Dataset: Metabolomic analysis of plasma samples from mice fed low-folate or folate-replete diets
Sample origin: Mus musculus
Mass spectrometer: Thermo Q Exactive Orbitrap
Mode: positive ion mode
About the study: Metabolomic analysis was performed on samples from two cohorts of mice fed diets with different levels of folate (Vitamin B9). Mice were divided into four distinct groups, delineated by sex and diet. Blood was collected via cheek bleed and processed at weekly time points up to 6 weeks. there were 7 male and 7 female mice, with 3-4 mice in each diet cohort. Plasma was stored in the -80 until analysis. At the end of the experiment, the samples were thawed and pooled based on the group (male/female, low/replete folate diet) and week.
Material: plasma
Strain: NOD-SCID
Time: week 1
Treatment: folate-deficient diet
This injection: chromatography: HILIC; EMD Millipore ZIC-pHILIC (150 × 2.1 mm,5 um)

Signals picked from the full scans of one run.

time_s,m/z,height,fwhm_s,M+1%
1107,324.830,1.8e5,17,-
1107,308.856,1.5e5,28,-
1107,390.801,1.3e5,16,-
1107,260.858,1.0e5,12,-
1107,382.796,9.0e4,17,-
1107,218.866,8.8e4,12,-
1107,248.170,8.1e4,111,-
1107,289.883,7.4e4,19,-
1107,414.820,7.3e4,28,-
1108,198.923,6.7e5,22,-
1108,322.832,6.1e5,23,-
1108,96.928,6.0e5,13,-
1108,388.804,4.1e5,27,-
1108,338.806,3.6e5,19,-
1108,494.768,2.2e5,28,-
1108,300.811,1.8e5,14,-
1108,314.787,1.8e5,12,-
1108,180.872,1.5e5,13,-
1108,202.892,1.0e5,14,-
1108,164.898,8.4e4,12,-
1108,284.876,8.2e4,16,-
1109,298.813,5.7e5,14,-
1109,444.770,1.8e5,22,-
1109,340.804,1.3e5,12,-
1109,210.089,1.2e5,30,-
1109,460.744,1.2e5,18,-
1109,200.921,9.6e4,19,-
1109,232.842,9.1e4,12,-
1109,406.775,9.0e4,19,-
1111,404.777,2.8e5,20,-
1111,420.751,1.4e5,16,-
1111,354.780,1.3e5,14,-
1112,245.979,2.3e5,23,-
1112,526.716,1.3e5,19,-
1112,758.567,1.1e5,51,-
1112,232.040,9.7e4,31,-
1112,430.794,7.2e4,27,-
1113,288.007,1.2e5,25,-
1113,160.967,1.1e5,41,-
1113,429.240,1.0e5,40,-
